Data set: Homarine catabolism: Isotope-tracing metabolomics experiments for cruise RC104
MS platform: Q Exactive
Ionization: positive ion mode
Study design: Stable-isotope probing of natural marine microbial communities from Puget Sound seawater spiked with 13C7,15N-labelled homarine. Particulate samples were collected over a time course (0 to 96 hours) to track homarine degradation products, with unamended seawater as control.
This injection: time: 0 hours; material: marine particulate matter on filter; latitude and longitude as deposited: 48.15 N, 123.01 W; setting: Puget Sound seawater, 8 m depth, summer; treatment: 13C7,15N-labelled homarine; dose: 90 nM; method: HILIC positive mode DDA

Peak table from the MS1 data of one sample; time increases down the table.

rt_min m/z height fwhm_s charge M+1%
21.02 77.0392 1.4e4 83 - -
21.02 137.0559 8.3e3 23 - -
21.02 203.9555 6.9e3 30 - -
21.05 500.9477 7.9e3 46 - -
21.07 200.0342 8.3e3 32 - -
21.07 285.9883 8.2e3 19 - -
21.07 103.5515 7.7e3 26 - -
21.07 142.1226 7.4e3 66 - -
21.07 101.0794 7.2e3 43 - -
21.09 83.0393 9.7e3 17 - -
21.09 161.1072 7.2e3 17 - -
21.09 354.9775 7.1e3 23 - -
21.09 98.9887 6.8e3 9 - -
21.12 115.0589 1.4e4 20 - -
21.12 255.9622 1.3e4 158 - -
21.12 216.0052 8.1e3 38 - -
21.12 308.9569 7.5e3 70 - -
21.14 142.0478 1.5e4 13 - -
21.14 222.1123 8.4e3 18 - -
21.14 131.1179 8.2e3 66 - -
21.14 123.0553 8.1e3 30 - -
21.14 68.0501 8.1e3 188 - -
21.14 112.0953 7.7e3 13 - -
21.14 147.0077 6.9e3 9 - -
21.16 115.0602 1.0e4 38 - -
21.16 101.1077 7.3e3 54 - -
21.16 237.9539 7.0e3 20 - -
21.16 190.0498 6.7e3 13 - -
21.19 198.0092 3.2e4 60 - -
21.19 558.9173 9.8e3 44 - -
21.19 361.9190 8.1e3 53 - -
21.19 243.0162 7.2e3 46 - -
21.21 269.9738 1.1e4 119 - -
21.21 132.1019 7.9e3 71 - -
21.23 345.9155 1.2e4 46 - -
21.23 172.1160 8.9e3 31 - -
21.23 226.0530 8.0e3 49 - -
21.23 151.0964 6.9e3 13 - -
21.26 223.0963 2.0e4 308 - -
21.26 145.1083 1.1e4 181 - -
